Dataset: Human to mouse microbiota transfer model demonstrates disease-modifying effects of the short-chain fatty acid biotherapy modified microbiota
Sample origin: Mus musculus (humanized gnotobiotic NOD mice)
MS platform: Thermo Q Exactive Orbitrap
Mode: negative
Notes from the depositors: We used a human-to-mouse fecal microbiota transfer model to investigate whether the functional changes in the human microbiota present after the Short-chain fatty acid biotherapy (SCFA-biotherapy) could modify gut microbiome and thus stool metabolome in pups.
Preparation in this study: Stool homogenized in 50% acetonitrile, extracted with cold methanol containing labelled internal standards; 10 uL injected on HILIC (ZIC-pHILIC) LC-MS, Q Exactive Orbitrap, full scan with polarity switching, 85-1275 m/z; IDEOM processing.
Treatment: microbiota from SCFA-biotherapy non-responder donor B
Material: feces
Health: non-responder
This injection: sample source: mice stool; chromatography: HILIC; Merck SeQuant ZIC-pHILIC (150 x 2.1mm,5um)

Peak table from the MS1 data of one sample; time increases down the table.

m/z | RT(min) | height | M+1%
403.1029 | 13.14 | 3.0e5 | -
216.0512 | 13.16 | 9.0e5 | -
202.0831 | 13.16 | 5.1e5 | -
234.0616 | 13.16 | 4.8e5 | -
429.1477 | 13.16 | 4.6e5 | -
164.0388 | 13.17 | 1.2e6 | -
275.1083 | 13.17 | 7.1e5 | -
300.0718 | 13.17 | 3.9e5 | -
211.0013 | 13.17 | 2.6e5 | -
289.0919 | 13.19 | 3.9e5 | -
386.1303 | 13.19 | 3.4e5 | -
279.0723 | 13.19 | 3.2e5 | -
195.9920 | 13.19 | 2.7e5 | -
677.2133 | 13.20 | 4.9e5 | 41
343.1027 | 13.20 | 4.8e5 | -
161.0565 | 13.20 | 3.0e5 | -
433.0391 | 13.20 | 2.6e5 | -
293.0451 | 13.22 | 3.7e5 | -
428.1423 | 13.23 | 1.2e6 | -
328.1166 | 13.23 | 3.0e5 | -
253.0823 | 13.23 | 2.6e5 | -
411.0576 | 13.25 | 8.6e5 | -
331.0804 | 13.25 | 3.4e5 | -
165.0184 | 13.25 | 3.2e5 | -
319.1337 | 13.25 | 2.7e5 | -
244.0460 | 13.26 | 1.1e6 | -
195.0761 | 13.26 | 2.8e5 | -
304.1036 | 13.28 | 1.5e6 | -
256.0593 | 13.28 | 4.8e5 | -
352.1253 | 13.28 | 3.7e5 | -
307.0664 | 13.28 | 2.6e5 | -
318.1307 | 13.29 | 1.4e6 | -
173.0930 | 13.29 | 1.4e6 | -
314.1446 | 13.29 | 8.0e5 | -
170.9968 | 13.29 | 6.5e5 | -
335.1230 | 13.29 | 5.6e5 | -
405.1502 | 13.29 | 2.8e5 | -
256.0939 | 13.31 | 9.4e5 | -
372.2242 | 13.31 | 4.5e5 | -
244.1665 | 13.31 | 4.0e5 | -
229.0354 | 13.31 | 3.1e5 | -
174.0771 | 13.32 | 1.3e6 | -
189.0768 | 13.32 | 8.9e5 | -
201.1244 | 13.32 | 4.3e5 | -
221.0124 | 13.32 | 4.0e5 | -
299.1365 | 13.32 | 3.7e5 | -
195.0387 | 13.32 | 3.6e5 | -
311.0989 | 13.34 | 4.1e5 | -
194.0325 | 13.34 | 3.6e5 | -
335.0778 | 13.34 | 3.5e5 | -
87.0086 | 13.36 | 2.8e5 | -
248.0865 | 13.37 | 3.1e5 | -
809.2551 | 13.39 | 4.1e5 | -
244.0938 | 13.39 | 2.8e5 | -
330.0809 | 13.40 | 4.5e5 | -
365.1344 | 13.40 | 2.7e5 | -
426.1265 | 13.42 | 1.4e6 | 21
251.0562 | 13.42 | 1.4e6 | -
115.0036 | 13.42 | 5.4e5 | -
137.9866 | 13.42 | 4.3e5 | -
279.0961 | 13.42 | 3.2e5 | -
257.1142 | 13.43 | 2.4e6 | -
295.1034 | 13.43 | 2.1e6 | -
224.0563 | 13.43 | 2.0e6 | 14
207.0298 | 13.43 | 1.5e6 | -
191.0672 | 13.43 | 4.9e5 | -
245.0778 | 13.43 | 4.1e5 | -
194.0823 | 13.43 | 3.8e5 | -
317.0845 | 13.43 | 3.3e5 | -
366.0460 | 13.43 | 3.0e5 | -
294.0842 | 13.45 | 1.4e6 | -
327.1170 | 13.45 | 4.8e5 | -
297.0835 | 13.45 | 3.0e5 | -
238.0721 | 13.46 | 1.9e6 | -
224.0203 | 13.46 | 3.0e5 | -
234.0441 | 13.48 | 3.2e5 | -
440.2550 | 13.49 | 2.3e6 | 29
364.0491 | 13.49 | 4.9e5 | -
405.0482 | 13.49 | 4.4e5 | -
236.0569 | 13.49 | 3.1e5 | -
175.0724 | 13.49 | 2.9e5 | -
345.1418 | 13.51 | 5.1e5 | -
306.1060 | 13.51 | 4.9e5 | -
94.0296 | 13.51 | 3.3e5 | -
241.1305 | 13.54 | 2.2e6 | 11
334.0773 | 13.54 | 1.6e6 | -
187.0611 | 13.54 | 7.6e5 | -
355.1497 | 13.54 | 3.6e5 | -
351.0388 | 13.54 | 3.3e5 | -
94.9805 | 13.55 | 2.1e6 | -
163.0247 | 13.55 | 1.1e6 | -
271.1298 | 13.55 | 8.0e5 | -
226.0719 | 13.55 | 7.3e5 | -
359.0751 | 13.55 | 4.7e5 | -
326.0870 | 13.55 | 2.7e5 | -
297.1065 | 13.57 | 5.4e5 | -
195.0080 | 13.57 | 5.3e5 | -
405.1504 | 13.57 | 4.1e5 | -
318.0653 | 13.57 | 3.7e5 | -
220.0824 | 13.58 | 6.6e5 | -
